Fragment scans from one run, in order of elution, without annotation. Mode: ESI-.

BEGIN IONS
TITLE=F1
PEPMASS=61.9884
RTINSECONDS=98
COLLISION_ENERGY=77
45.9935 80
61.9885 999
END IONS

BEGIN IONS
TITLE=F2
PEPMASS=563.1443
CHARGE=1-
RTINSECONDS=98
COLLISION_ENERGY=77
95.0233 999
179.8254 890
208.8486 833
277.7081 812
END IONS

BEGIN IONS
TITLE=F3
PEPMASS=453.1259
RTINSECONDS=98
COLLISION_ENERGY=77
85.0303 999
150.9560 841
154.8515 951
170.8411 873
216.0763 956
292.7268 801
END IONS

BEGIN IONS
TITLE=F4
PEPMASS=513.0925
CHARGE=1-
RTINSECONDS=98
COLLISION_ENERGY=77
57.0700 730
128.8851 926
153.8762 799
193.9034 925
211.0282 754
441.1004 999
END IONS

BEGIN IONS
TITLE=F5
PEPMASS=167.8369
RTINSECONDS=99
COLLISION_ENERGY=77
132.8681 999
167.8369 169
END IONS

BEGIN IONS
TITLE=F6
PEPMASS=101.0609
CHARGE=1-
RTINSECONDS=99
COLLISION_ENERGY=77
53.9515 18
101.0610 999
END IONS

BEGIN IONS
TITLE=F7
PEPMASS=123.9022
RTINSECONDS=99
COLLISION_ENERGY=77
41.0146 197
64.9371 27
82.0301 50
82.0412 108
123.9023 999
END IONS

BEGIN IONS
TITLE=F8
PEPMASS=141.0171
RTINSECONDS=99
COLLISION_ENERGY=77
59.0139 999
END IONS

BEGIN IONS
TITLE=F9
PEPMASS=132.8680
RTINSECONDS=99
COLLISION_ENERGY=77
45.6753 20
49.1262 19
50.1121 22
53.8784 22
57.2765 20
58.7902 20
65.0145 29
70.3244 21
82.5580 26
132.8682 999
END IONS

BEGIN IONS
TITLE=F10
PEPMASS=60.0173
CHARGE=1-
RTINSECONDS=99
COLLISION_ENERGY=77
59.9856 6
60.0173 999
END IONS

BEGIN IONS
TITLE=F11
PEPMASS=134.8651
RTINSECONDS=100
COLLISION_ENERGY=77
55.9634 25
76.8914 26
99.9260 32
134.8657 999
END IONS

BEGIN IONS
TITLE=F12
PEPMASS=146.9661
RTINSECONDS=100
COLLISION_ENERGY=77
45.9936 70
61.9885 999
END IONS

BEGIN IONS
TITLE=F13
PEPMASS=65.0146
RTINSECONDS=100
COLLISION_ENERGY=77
64.0066 32
65.0146 999
END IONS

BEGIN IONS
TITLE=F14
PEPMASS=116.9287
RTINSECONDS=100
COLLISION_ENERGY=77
95.0566 47
95.0657 43
95.0803 41
99.9260 331
116.9287 999
END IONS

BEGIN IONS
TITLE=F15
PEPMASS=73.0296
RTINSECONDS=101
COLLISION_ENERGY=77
73.0296 999
END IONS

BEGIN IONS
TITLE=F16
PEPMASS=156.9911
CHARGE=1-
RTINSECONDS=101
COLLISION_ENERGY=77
43.9086 148
44.9447 133
59.0139 999
150.9066 159
END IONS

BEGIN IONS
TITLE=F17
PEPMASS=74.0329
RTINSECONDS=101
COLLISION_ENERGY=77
40.1147 55
49.2864 56
69.3877 55
74.0329 999
END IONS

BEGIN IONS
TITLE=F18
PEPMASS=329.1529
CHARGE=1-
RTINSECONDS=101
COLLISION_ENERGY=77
210.5666 999
234.3933 915
261.9815 941
304.1267 950
END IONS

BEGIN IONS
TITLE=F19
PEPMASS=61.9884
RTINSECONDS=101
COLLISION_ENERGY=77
45.9935 70
61.9885 999
END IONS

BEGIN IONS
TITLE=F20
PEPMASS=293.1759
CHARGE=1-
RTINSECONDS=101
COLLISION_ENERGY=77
71.0140 45
192.1161 83
220.1470 555
221.1549 999
236.1053 523
274.8811 80
END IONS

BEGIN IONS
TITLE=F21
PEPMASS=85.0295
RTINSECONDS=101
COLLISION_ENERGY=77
50.3929 279
85.0299 999
END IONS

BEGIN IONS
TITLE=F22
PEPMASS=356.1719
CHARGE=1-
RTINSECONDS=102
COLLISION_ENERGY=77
66.4811 990
78.5171 880
81.6081 791
94.4272 887
99.8821 739
107.4727 990
107.4833 956
139.7134 776
188.6576 999
192.5330 807
END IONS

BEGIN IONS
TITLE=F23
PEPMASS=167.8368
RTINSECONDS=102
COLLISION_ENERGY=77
44.0357 49
48.4485 51
53.8479 57
84.7383 54
132.8680 999
167.8363 149
END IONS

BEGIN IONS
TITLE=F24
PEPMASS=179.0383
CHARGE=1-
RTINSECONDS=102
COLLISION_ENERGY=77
47.3908 999
56.1824 870
88.9947 869
125.3978 908
130.5175 854
END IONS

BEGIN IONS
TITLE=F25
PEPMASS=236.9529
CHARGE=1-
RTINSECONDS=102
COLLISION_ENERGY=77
62.9585 148
99.9259 450
116.9286 999
128.9661 149
194.9809 162
199.1508 185
END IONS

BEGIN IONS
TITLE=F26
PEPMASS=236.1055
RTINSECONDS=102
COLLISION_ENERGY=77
52.9261 487
177.0935 993
192.1163 999
228.2291 488
236.1051 833
END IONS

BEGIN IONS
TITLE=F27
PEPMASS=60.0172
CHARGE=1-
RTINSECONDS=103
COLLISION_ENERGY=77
60.0173 999
END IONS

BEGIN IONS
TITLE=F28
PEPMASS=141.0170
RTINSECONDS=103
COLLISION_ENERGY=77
59.0139 999
END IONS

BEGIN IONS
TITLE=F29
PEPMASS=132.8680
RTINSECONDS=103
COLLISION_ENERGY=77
66.8889 25
73.3688 23
91.5573 24
106.0413 42
132.8680 999
END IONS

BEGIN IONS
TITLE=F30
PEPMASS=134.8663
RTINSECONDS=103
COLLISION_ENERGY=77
64.9533 27
81.9441 28
134.8655 999
END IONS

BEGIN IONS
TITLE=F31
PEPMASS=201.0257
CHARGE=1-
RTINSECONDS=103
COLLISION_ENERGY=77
56.9255 140
59.0140 999
101.0585 111
145.9523 114
END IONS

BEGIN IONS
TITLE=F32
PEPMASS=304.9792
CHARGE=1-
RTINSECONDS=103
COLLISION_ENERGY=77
99.9259 999
162.9169 999
163.1483 614
282.1306 638
END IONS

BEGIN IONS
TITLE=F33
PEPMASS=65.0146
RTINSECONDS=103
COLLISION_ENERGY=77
57.9456 10
65.0146 999
END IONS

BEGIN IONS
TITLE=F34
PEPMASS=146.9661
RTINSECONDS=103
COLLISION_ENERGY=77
61.9884 999
63.2021 43
135.6542 49
END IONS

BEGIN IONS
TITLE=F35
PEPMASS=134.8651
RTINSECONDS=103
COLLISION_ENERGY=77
45.3151 24
58.7734 24
68.6395 25
95.2413 28
113.1432 23
134.8655 999
END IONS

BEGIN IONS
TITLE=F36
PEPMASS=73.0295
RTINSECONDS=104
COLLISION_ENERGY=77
73.0296 999
END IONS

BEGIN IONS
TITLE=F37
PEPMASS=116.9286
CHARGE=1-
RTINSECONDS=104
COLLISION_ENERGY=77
51.8461 58
62.3745 51
87.1990 55
99.9259 301
116.9288 999
END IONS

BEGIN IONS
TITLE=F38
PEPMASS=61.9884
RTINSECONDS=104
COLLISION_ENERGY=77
45.9935 63
61.9885 999
END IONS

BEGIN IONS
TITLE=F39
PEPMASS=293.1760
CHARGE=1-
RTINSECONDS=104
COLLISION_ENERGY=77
71.0141 48
192.1159 74
220.1469 543
221.1551 999
236.1056 566
236.1338 41
274.8816 95
END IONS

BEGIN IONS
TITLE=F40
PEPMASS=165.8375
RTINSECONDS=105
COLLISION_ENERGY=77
54.0786 260
67.9849 244
68.3462 284
97.1912 294
117.6610 308
165.8380 999
END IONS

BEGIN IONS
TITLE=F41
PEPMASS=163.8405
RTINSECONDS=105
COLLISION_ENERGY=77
43.2197 217
46.9640 205
52.8555 169
59.2475 189
75.4841 164
87.3006 198
92.2677 177
111.8055 179
163.8396 999
END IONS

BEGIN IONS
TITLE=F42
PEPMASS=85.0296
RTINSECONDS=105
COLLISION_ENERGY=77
41.9987 345
85.0297 999
END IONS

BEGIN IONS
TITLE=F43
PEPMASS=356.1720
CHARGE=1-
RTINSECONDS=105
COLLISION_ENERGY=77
83.9053 979
147.1057 999
162.1366 989
346.7466 969
END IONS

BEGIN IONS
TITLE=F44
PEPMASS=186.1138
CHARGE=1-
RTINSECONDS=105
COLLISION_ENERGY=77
56.0076 526
91.0892 632
125.0984 999
160.7995 560
186.1156 650
END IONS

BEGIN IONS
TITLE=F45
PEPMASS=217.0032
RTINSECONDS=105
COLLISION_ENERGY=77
54.9235 189
59.0141 999
122.8682 157
174.9928 320
END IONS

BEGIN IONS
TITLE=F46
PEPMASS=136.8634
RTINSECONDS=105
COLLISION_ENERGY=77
75.0397 66
136.8629 999
END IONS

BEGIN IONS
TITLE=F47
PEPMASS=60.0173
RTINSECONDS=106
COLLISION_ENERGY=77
60.0173 999
END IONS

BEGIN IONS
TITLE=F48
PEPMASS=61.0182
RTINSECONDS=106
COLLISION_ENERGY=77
61.0182 999
END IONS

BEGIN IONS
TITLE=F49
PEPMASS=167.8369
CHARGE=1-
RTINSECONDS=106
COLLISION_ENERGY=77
40.0444 79
72.0561 73
75.0890 51
132.8682 999
167.8363 226
END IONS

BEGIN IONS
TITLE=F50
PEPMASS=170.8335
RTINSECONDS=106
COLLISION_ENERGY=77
43.1763 720
109.0349 629
121.3246 698
170.8346 999
END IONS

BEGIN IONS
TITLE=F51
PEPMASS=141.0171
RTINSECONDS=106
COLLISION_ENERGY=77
59.0139 999
END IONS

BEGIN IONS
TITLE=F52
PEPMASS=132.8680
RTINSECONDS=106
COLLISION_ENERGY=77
49.2405 25
61.7768 23
88.8965 29
111.3617 23
132.8681 999
END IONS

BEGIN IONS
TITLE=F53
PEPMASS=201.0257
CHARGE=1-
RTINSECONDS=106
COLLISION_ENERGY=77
45.8095 68
52.7807 64
53.8784 70
59.0139 999
94.6040 78
115.9565 75
END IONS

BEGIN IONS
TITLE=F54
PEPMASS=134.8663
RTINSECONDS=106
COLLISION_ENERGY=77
40.9116 25
90.0134 27
100.0595 27
134.8657 999
END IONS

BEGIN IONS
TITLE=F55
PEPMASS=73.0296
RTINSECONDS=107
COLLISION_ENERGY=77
73.0296 999
END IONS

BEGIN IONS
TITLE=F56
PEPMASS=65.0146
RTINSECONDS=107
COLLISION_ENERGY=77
49.7808 15
65.0146 999
END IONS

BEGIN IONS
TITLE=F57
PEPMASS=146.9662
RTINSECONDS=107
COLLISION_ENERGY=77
61.9885 999
END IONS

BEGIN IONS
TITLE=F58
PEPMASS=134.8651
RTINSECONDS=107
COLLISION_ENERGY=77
64.8989 24
99.9261 46
134.8656 999
END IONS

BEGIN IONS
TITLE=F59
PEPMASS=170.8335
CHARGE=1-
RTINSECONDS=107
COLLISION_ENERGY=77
62.9639 152
134.8656 835
136.8629 999
END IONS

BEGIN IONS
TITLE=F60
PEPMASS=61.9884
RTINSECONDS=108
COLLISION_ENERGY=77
45.9935 64
61.9885 999
END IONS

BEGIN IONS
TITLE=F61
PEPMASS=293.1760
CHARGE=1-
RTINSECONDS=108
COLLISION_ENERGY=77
71.0142 77
192.1152 67
220.1468 564
221.1548 999
221.1824 53
236.1057 583
274.8809 104
END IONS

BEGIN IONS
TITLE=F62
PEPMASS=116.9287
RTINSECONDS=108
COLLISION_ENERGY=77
40.2615 60
55.3549 59
71.5093 56
73.0298 63
86.2097 68
99.9258 305
116.9287 999
END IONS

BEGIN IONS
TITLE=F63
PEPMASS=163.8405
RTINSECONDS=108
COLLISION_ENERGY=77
57.0808 126
87.8850 163
100.8572 147
132.0992 136
163.8407 999
END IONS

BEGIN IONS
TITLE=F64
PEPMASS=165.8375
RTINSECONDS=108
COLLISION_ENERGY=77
51.2920 313
80.2015 314
95.5221 310
131.3095 260
165.8379 999
END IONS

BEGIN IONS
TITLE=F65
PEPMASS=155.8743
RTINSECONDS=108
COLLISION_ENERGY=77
47.6865 68
57.9758 999
61.5253 69
110.7841 74
123.0759 69
155.8746 507
END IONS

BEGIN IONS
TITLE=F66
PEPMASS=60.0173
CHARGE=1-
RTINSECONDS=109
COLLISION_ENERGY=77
59.0140 5
60.0173 999
END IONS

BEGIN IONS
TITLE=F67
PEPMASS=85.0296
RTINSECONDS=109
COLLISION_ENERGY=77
65.2979 549
85.0297 999
END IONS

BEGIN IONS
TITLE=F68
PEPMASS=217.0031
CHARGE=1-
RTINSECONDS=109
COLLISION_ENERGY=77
59.0139 999
120.0325 127
174.9930 339
204.2418 121
END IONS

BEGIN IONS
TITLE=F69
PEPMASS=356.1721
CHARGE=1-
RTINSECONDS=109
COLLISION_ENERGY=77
59.9793 912
61.9886 999
235.1658 758
256.1758 776
END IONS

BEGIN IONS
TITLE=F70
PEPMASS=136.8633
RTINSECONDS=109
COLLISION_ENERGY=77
44.9328 79
129.1049 83
136.8630 999
END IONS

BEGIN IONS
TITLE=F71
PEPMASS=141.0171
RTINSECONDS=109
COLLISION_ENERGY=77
59.0139 999
END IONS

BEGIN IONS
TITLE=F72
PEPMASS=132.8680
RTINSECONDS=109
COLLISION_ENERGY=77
50.2054 24
50.3483 23
54.5384 26
68.2604 27
96.0097 26
101.6834 33
106.8006 25
132.8681 999
END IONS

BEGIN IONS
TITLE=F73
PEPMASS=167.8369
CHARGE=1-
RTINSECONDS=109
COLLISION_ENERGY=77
40.6689 82
71.2934 80
94.5689 97
132.8680 999
167.8368 175
END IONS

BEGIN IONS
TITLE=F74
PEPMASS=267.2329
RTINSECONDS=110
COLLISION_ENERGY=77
56.0101 251
67.9858 268
81.0168 241
100.0189 215
238.1745 289
267.2345 999
END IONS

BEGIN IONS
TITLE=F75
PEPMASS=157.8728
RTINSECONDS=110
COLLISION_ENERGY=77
57.9758 999
59.9716 158
65.0261 158
157.8719 346
END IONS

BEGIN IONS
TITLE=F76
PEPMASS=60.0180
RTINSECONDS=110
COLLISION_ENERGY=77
60.0173 999
END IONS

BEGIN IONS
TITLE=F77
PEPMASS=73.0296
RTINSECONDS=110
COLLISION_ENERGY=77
73.0296 999
END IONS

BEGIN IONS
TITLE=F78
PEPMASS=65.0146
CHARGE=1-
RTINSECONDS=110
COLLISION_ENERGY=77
64.0068 23
65.0146 999
END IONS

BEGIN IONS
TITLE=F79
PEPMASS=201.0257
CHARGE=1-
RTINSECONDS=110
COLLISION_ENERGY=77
59.0139 999
157.0347 56
191.0690 58
201.0251 62
END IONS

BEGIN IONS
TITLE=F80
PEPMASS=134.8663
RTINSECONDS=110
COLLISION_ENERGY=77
45.3370 20
51.9436 20
67.8198 24
69.7398 22
134.8655 999
END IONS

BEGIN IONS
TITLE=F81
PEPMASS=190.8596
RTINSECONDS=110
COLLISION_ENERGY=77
76.4242 253
77.3090 218
121.7818 212
126.8226 208
144.8671 999
150.4472 214
END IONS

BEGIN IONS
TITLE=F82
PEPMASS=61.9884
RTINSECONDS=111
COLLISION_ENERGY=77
45.9935 64
61.9885 999
END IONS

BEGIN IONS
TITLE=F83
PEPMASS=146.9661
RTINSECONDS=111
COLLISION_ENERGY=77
45.9936 44
61.9885 999
END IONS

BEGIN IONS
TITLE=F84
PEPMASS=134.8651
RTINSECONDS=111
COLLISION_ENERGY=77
99.9266 25
134.8656 999
END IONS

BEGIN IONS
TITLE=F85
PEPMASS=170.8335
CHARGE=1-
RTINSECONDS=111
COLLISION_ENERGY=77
56.2842 417
170.8336 999
END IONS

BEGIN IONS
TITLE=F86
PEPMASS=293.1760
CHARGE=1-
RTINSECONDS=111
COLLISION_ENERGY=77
71.0139 40
192.1158 56
193.1596 43
220.1470 499
221.1548 999
236.1057 501
274.8812 89
END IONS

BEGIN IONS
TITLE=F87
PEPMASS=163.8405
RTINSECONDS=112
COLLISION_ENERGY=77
64.1096 282
95.3417 321
163.8410 999
END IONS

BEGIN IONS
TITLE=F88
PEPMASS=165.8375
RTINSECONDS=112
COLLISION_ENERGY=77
46.5799 362
63.6941 342
64.3625 312
137.4919 292
156.5750 320
165.8375 999
END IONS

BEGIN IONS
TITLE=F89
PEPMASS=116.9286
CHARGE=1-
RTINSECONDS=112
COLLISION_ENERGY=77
43.9929 58
71.0508 72
99.9259 368
116.9285 999
END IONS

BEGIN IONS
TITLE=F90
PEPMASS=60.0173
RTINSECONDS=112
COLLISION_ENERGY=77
60.0173 999
END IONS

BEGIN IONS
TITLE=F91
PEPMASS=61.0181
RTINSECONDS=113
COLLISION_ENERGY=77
61.0182 999
END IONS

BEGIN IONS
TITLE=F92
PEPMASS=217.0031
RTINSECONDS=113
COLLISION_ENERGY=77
50.3868 87
59.0139 999
61.9886 89
82.5497 91
95.6263 87
106.2299 72
138.5383 88
173.2813 85
174.9934 270
200.5584 82
END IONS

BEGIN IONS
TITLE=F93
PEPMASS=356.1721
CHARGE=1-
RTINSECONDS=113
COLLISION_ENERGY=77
76.0972 937
83.9063 914
140.1038 999
212.1306 973
222.8023 914
END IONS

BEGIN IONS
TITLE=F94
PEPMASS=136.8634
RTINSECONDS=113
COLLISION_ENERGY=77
130.1308 72
136.8630 999
END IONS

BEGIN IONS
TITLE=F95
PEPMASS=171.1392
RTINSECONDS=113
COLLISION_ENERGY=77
134.8652 534
171.1406 999
END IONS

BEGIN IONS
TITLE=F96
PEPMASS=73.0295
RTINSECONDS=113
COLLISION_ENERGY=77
40.9188 8
73.0296 999
END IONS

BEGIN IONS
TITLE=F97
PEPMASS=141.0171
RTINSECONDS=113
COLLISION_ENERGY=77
59.0139 999
END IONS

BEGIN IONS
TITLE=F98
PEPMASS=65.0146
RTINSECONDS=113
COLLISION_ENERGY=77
44.5567 18
65.0146 999
END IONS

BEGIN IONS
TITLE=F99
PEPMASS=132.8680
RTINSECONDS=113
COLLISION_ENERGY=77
41.6322 24
44.7410 21
45.2244 22
51.1466 25
80.2060 23
132.8681 999
END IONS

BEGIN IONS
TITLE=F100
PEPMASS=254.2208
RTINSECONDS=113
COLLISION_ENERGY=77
52.8745 438
68.8201 347
76.4149 382
119.6278 378
254.2206 999
END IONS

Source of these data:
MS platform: Thermo Orbitrap Exploris 240
Run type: blank
This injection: material: Bacterial cells
Title: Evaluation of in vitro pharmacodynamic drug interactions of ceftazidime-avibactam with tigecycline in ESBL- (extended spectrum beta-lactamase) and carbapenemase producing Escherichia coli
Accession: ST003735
